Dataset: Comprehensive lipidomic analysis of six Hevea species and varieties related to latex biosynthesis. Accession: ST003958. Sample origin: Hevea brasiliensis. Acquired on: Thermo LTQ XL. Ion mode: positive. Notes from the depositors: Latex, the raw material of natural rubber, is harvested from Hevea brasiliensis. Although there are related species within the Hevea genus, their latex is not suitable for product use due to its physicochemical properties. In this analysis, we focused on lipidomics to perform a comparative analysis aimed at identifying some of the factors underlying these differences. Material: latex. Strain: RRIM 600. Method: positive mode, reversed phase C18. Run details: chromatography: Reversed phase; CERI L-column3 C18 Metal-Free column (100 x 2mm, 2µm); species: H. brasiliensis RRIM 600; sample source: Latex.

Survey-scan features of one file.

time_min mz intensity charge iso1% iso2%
14.01 203.2 2.1e3 - - -
14.04 1002.7 3.3e3 - - -
14.04 738.2 2.1e3 - - -
14.07 595.2 5.6e3 - - -
14.09 225.0 2.6e3 - - -
14.09 331.2 2.6e3 - - -
14.10 639.1 2.6e3 - - -
14.10 349.2 2.5e3 - - -
14.10 1146.6 2.4e3 - - -
14.18 960.8 2.6e3 - - -
14.21 814.7 3.2e3 - - -
14.22 519.2 4.0e3 - - -
14.22 562.6 2.2e3 - - -
14.23 223.1 5.4e3 - - -
14.25 341.1 5.5e3 - - -
14.25 209.1 3.9e3 - - -
14.28 416.1 2.6e3 - - -
14.29 489.1 2.0e3 - - -
14.30 331.2 2.1e3 - - -
14.32 219.2 3.4e3 - - -
14.33 737.2 3.8e3 1 53 -
14.33 430.1 2.6e3 - - -
14.33 916.7 2.5e3 - - -
14.33 596.2 2.3e3 - - -
14.39 221.1 3.6e3 - - -
14.45 397.4 5.5e3 - - -
14.45 618.5 3.8e3 - - -
14.48 281.1 4.6e3 - - -
14.48 415.1 3.3e3 - - -
14.48 349.2 2.6e3 - - -
14.57 203.1 5.1e3 - - -
14.60 503.1 5.6e3 - - -
14.60 519.2 3.7e3 - - -
14.60 974.7 2.0e3 - - -
14.65 762.3 3.1e3 - - -
14.66 341.1 5.4e3 - - -
14.67 497.2 4.5e3 - - -
14.69 532.4 2.9e3 - - -
14.73 415.1 2.9e3 - - -
14.85 209.1 3.2e3 - - -
14.92 223.1 6.1e3 - - -
14.92 225.0 2.8e3 - - -
14.97 313.3 3.8e3 - - -
14.97 519.2 3.2e3 - - -
15.05 315.2 3.3e3 - - -
15.05 231.2 2.6e3 - - -
15.05 1260.6 2.4e3 - - -
15.08 792.2 3.7e3 - - -
15.08 519.2 3.5e3 - - -
15.11 341.1 6.1e3 - - -
15.11 221.1 3.8e3 - - -
15.11 1146.6 2.8e3 - - -
15.12 249.1 2.1e3 - - -
15.14 415.1 4.6e3 - - -
15.14 842.7 3.6e3 - - -
15.14 255.2 3.5e3 - - -
15.14 487.3 2.1e3 - - -
15.22 679.5 2.0e3 - - -
15.25 203.2 1.9e3 - - -
15.28 231.2 3.7e3 - - -
15.28 687.2 2.9e3 - - -
15.34 595.2 5.6e3 - - -
15.34 822.5 3.9e3 - - -
15.45 225.0 2.7e3 - - -
15.45 717.2 2.1e3 - - -
15.49 219.2 6.1e3 - - -
15.49 349.2 2.3e3 - - -
15.55 745.3 3.7e3 - - -
15.55 639.2 2.8e3 - - -
15.62 1129.9 6.0e3 - - -
15.69 519.3 4.9e3 1 35 -
15.96 717.3 2.6e3 - - -
16.00 341.1 6.4e3 - - -
16.00 532.4 3.7e3 - - -
16.00 297.1 3.1e3 - - -
16.01 1106.7 3.7e3 - - -
16.01 744.6 3.1e3 - - -
16.01 990.7 2.2e3 - - -
16.01 695.5 1.6e3 - - -
16.02 597.5 6.3e3 1 41 -
16.06 745.3 3.4e3 - - -
16.09 429.1 5.4e3 - - -
16.09 790.4 4.6e3 - - -
16.12 221.1 3.5e3 - - -
16.15 219.2 4.1e3 - - -
16.18 919.6 4.8e3 - - -
16.27 707.4 5.6e3 - - -
16.27 842.4 3.4e3 - - -
16.27 349.2 2.3e3 - - -
16.30 858.5 5.2e3 - - -
16.30 725.5 2.6e3 - - -
16.30 225.0 2.5e3 - - -
16.31 696.5 5.2e3 - - -
16.31 886.5 4.7e3 1 57 -
16.31 751.6 4.3e3 - - -
16.31 737.5 4.0e3 - - -
16.31 297.1 3.5e3 - - -
16.33 841.5 4.9e3 - - -
16.33 714.6 2.9e3 - - -
16.34 534.5 2.6e3 - - -
16.34 203.1 2.3e3 - - -
16.40 519.2 4.6e3 - - -
16.40 401.1 4.0e3 - - -
16.40 281.1 3.8e3 - - -
16.43 223.1 4.5e3 - - -
16.43 884.3 3.0e3 - - -
16.45 341.1 5.7e3 - - -
16.45 1182.8 4.9e3 1 95 -
16.45 815.5 4.2e3 1 65 -
16.45 283.3 1.9e3 - - -
16.46 810.6 5.3e3 1 70 -
16.48 737.2 4.1e3 - - -
16.48 209.1 3.6e3 - - -
16.48 767.3 3.0e3 - - -
16.51 639.2 2.7e3 - - -
16.51 203.2 2.0e3 - - -
16.54 299.1 6.3e3 - - -
16.54 531.4 6.2e3 - - -
16.54 596.2 2.5e3 - - -
16.61 573.5 3.8e3 - - -
16.66 537.4 4.9e3 - - -
16.66 209.1 2.9e3 - - -
16.73 1003.3 3.7e3 - - -
16.73 225.0 2.3e3 - - -
16.80 697.5 5.7e3 - - -
16.80 1236.8 5.1e3 - - -
16.80 791.4 3.1e3 - - -
16.80 839.4 3.0e3 - - -
16.80 249.1 2.7e3 - - -
16.87 1209.8 3.6e3 - - -
16.87 808.3 2.7e3 - - -
16.93 883.6 3.3e3 - - -
16.93 1004.3 3.2e3 - - -
17.07 297.1 2.9e3 - - -
17.14 445.1 4.9e3 - - -
17.28 327.2 4.0e3 - - -
17.28 209.1 3.6e3 - - -
17.28 415.1 3.0e3 - - -
17.28 1031.5 2.3e3 - - -
17.35 812.6 3.0e3 - - -
17.41 813.2 2.7e3 - - -
17.45 281.1 4.3e3 - - -
17.45 203.1 2.0e3 - - -
17.48 623.4 4.0e3 - - -
17.49 790.4 4.1e3 - - -
17.49 221.1 3.3e3 - - -
17.49 331.2 2.7e3 - - -
17.54 717.4 3.6e3 - - -
17.59 341.1 6.2e3 - - -
17.59 497.2 5.4e3 - - -
17.59 519.2 4.8e3 - - -
17.59 808.2 4.3e3 - - -
17.59 961.7 3.1e3 - - -
17.59 767.3 2.5e3 - - -
17.59 713.2 2.1e3 - - -
17.66 742.6 5.7e3 - - -
17.66 401.1 3.3e3 - - -
17.73 743.6 5.2e3 - - -
17.80 744.5 6.3e3 - - -
17.80 759.4 5.1e3 - - -
17.80 596.2 2.3e3 - - -
17.94 885.6 3.7e3 - - -
17.94 504.1 1.8e3 - - -
18.01 221.1 2.8e3 - - -
18.07 924.6 3.7e3 - - -
18.07 349.2 2.7e3 - - -
18.07 763.3 1.8e3 - - -
18.14 359.0 5.5e3 - - -
18.21 607.4 6.5e3 - - -
18.21 813.3 2.4e3 - - -
18.28 297.1 2.5e3 - - -
18.34 746.4 2.4e3 - - -
18.36 790.4 4.6e3 - - -
18.36 849.5 4.1e3 - - -
18.36 532.4 3.5e3 - - -
18.41 819.6 2.8e3 - - -
18.48 814.6 4.9e3 - - -
18.48 1028.6 4.4e3 - - -
18.54 327.3 5.5e3 - - -
18.54 219.2 4.4e3 - - -
18.54 249.1 3.5e3 - - -
18.54 231.2 3.3e3 - - -
18.54 1031.5 2.5e3 - - -
18.54 504.2 2.5e3 - - -
18.61 673.5 5.9e3 - - -
18.61 884.3 3.8e3 - - -
18.68 719.5 5.1e3 - - -
18.68 639.2 2.7e3 - - -
18.75 445.1 4.2e3 - - -
18.81 747.6 6.5e3 - - -
18.88 761.4 3.8e3 - - -
18.88 843.4 3.7e3 - - -
19.02 752.5 3.1e3 - - -
19.02 487.3 2.9e3 - - -
19.08 744.6 2.6e3 - - -
19.15 1003.3 4.7e3 - - -
19.15 415.1 4.6e3 - - -
19.15 281.1 4.3e3 - - -
19.22 299.1 5.7e3 - - -
19.22 223.1 5.6e3 - - -
19.22 221.1 4.8e3 - - -
19.22 489.0 3.2e3 - - -
19.22 401.1 2.4e3 - - -
19.29 790.4 4.5e3 - - -
19.29 355.3 2.4e3 - - -
19.36 359.0 5.1e3 - - -
19.36 1015.7 4.1e3 - - -
19.36 523.4 2.2e3 - - -
19.41 504.1 3.0e3 - - -
19.48 383.3 5.1e3 - - -
19.48 762.3 4.8e3 - - -
19.48 743.5 2.0e3 - - -
19.52 691.5 5.1e3 - - -
19.52 737.2 4.4e3 - - -
19.57 573.5 4.8e3 - - -
19.70 349.2 3.6e3 - - -
19.77 745.3 4.9e3 - - -
19.83 714.6 5.2e3 - - -
19.90 763.5 4.5e3 - - -
20.10 359.0 4.3e3 - - -
20.17 219.2 4.1e3 - - -
20.24 281.1 6.0e3 - - -
20.24 221.1 5.0e3 - - -
20.24 790.4 5.0e3 - - -
20.24 718.5 4.7e3 - - -
20.24 225.0 3.6e3 - - -
20.31 705.5 3.9e3 - - -
20.31 728.6 3.5e3 - - -
20.31 688.5 3.0e3 - - -
20.51 830.7 4.5e3 - - -
20.51 668.6 2.7e3 - - -
20.58 519.2 4.9e3 - - -
20.58 401.1 3.4e3 - - -
20.71 331.2 3.9e3 - - -
20.71 349.2 3.7e3 - - -
20.78 719.5 6.3e3 - - -
20.78 714.6 4.1e3 - - -
20.78 790.4 4.0e3 - - -
20.78 537.5 3.1e3 - - -
20.78 747.5 2.8e3 - - -
20.85 742.6 5.8e3 - - -
20.92 1220.3 4.3e3 - - -
20.92 789.2 2.3e3 - - -
20.99 335.3 6.4e3 - - -
21.06 748.6 3.6e3 - - -
21.06 767.3 3.4e3 - - -
21.06 905.2 3.0e3 - - -
21.06 738.2 2.6e3 - - -
21.13 770.6 4.0e3 - - -
21.20 221.1 4.6e3 - - -
21.20 747.6 3.9e3 - - -
21.20 203.1 2.4e3 - - -
21.26 415.0 6.2e3 - - -
21.26 401.1 5.0e3 - - -
21.26 761.2 4.9e3 - - -
21.26 430.1 3.6e3 - - -
21.40 591.5 5.8e3 - - -
21.40 551.5 5.3e3 - - -
21.40 483.4 4.6e3 - - -
21.40 219.2 3.9e3 - - -
21.40 762.6 2.9e3 - - -
21.40 836.3 2.1e3 - - -
21.47 698.2 4.9e3 - - -
21.47 769.6 4.2e3 - - -
21.47 596.2 3.6e3 - - -
21.54 519.2 4.9e3 - - -
21.54 849.7 4.1e3 - - -
21.54 646.6 2.2e3 - - -
21.61 880.7 6.4e3 - - -
21.61 1296.4 5.7e3 - - -
21.61 327.2 3.4e3 - - -
21.61 269.1 1.4e3 - - -
21.67 696.6 5.5e3 - - -
21.67 445.1 4.0e3 - - -
21.74 621.5 5.8e3 - - -
21.74 728.5 5.0e3 - - -
21.74 713.2 2.8e3 - - -
21.74 1146.6 2.8e3 - - -
21.81 532.4 4.9e3 - - -
21.81 744.7 2.3e3 - - -
21.95 790.4 3.7e3 - - -
21.95 687.2 3.6e3 - - -
21.95 763.4 3.2e3 - - -
22.02 359.0 5.0e3 - - -
22.02 639.2 3.6e3 - - -
22.02 219.2 3.3e3 - - -
22.08 596.2 3.2e3 - - -
22.08 498.2 2.1e3 - - -
22.08 309.3 1.7e3 - - -
22.15 793.2 3.3e3 - - -
22.15 357.1 2.6e3 - - -
22.15 430.1 2.4e3 - - -
22.22 249.1 4.4e3 - - -
22.22 221.1 4.0e3 - - -
22.22 770.6 3.9e3 - - -
22.22 295.1 3.5e3 - - -
22.22 836.3 3.0e3 - - -
22.29 698.2 4.4e3 - - -
22.29 798.7 4.1e3 - - -
22.29 401.3 2.5e3 - - -
22.36 223.1 5.6e3 - - -
22.36 919.7 5.3e3 - - -
22.36 355.3 3.1e3 - - -
22.42 791.4 3.2e3 - - -
22.42 746.3 2.7e3 - - -
22.49 579.5 4.4e3 - - -
22.49 814.2 2.7e3 - - -
22.56 709.5 3.6e3 - - -
22.56 905.2 3.3e3 - - -
22.63 1012.5 2.5e3 - - -
22.70 947.7 5.2e3 - - -
22.70 1079.3 4.2e3 - - -
22.70 487.3 3.3e3 - - -
22.70 225.0 3.2e3 - - -
22.70 1260.6 3.0e3 - - -
22.84 1444.4 4.2e3 - - -
22.84 1005.3 3.1e3 - - -
22.90 870.7 5.7e3 - - -
22.97 221.1 5.2e3 - - -
22.97 356.1 3.6e3 - - -
22.97 597.3 3.4e3 - - -
23.04 299.1 6.2e3 - - -
23.04 349.2 3.8e3 - - -
23.04 295.1 3.3e3 - - -
23.18 503.1 5.5e3 - - -
23.18 789.2 4.6e3 - - -
23.55 209.1 5.2e3 - - -
23.61 401.1 4.9e3 - - -
23.74 790.3 4.3e3 - - -
23.94 716.6 6.1e3 - - -
23.94 754.6 5.6e3 - - -
23.94 728.7 3.4e3 - - -
24.01 744.7 4.5e3 - - -
24.07 760.6 3.9e3 - - -
24.07 737.2 3.8e3 - - -
24.07 297.1 2.7e3 - - -
24.14 519.2 5.5e3 - - -
24.14 790.3 4.7e3 - - -
24.21 696.7 5.6e3 - - -
24.21 1008.8 5.3e3 - - -
24.21 487.3 3.0e3 - - -
24.28 1028.8 6.5e3 - - -
24.28 988.8 3.9e3 - - -
24.28 395.4 3.6e3 - - -
24.35 872.7 2.8e3 - - -
24.41 281.1 6.5e3 - - -
24.41 639.2 4.0e3 - - -
24.55 935.7 6.5e3 - - -
24.62 729.7 2.8e3 - - -
24.68 219.1 6.1e3 - - -
24.68 519.2 4.3e3 - - -
24.75 603.5 4.9e3 - - -
24.75 498.2 3.0e3 - - -
24.75 203.2 2.9e3 - - -
24.82 1060.8 5.9e3 - - -
24.89 782.7 5.2e3 1 50 -
24.89 700.6 3.5e3 - - -
24.95 1367.4 4.3e3 - - -
24.95 713.2 3.2e3 - - -
25.02 223.1 5.8e3 - - -
25.09 281.1 6.0e3 - - -
25.16 813.2 5.9e3 - - -
25.16 1025.3 3.6e3 - - -
25.29 892.8 5.0e3 - - -
25.29 836.3 3.2e3 - - -
25.36 687.2 4.2e3 - - -
25.43 244.3 1.9e3 - - -
25.50 1090.9 6.4e3 - - -
25.50 1248.9 6.4e3 - - -
25.50 597.3 3.6e3 - - -
25.50 596.2 3.1e3 - - -
25.56 281.1 5.7e3 - - -
25.56 1319.4 5.6e3 - - -
25.56 519.2 5.4e3 - - -
25.56 905.2 5.0e3 - - -
25.56 1316.4 4.9e3 - - -
25.56 487.3 3.8e3 - - -
25.56 356.1 3.7e3 - - -
25.56 430.1 1.9e3 - - -
25.63 790.3 5.1e3 - - -
25.70 299.1 5.7e3 - - -
25.70 1031.5 3.6e3 - - -
25.77 1085.8 5.5e3 - - -
25.77 1025.3 4.1e3 - - -
25.77 690.6 3.5e3 - - -
25.84 1260.5 3.8e3 - - -
25.90 401.1 5.9e3 - - -
25.90 297.1 3.7e3 - - -
25.97 427.1 1.9e3 - - -
26.04 1390.4 5.9e3 1 125 -
26.11 892.8 5.7e3 - - -
26.11 603.5 3.9e3 - - -
26.31 223.1 6.3e3 - - -
26.31 763.3 5.3e3 - - -
26.38 281.1 5.2e3 - - -
26.38 1146.6 4.5e3 - - -
26.44 790.4 6.3e3 - - -
26.64 1095.9 6.3e3 - - -
26.71 715.6 6.4e3 - - -
26.71 519.2 4.0e3 - - -
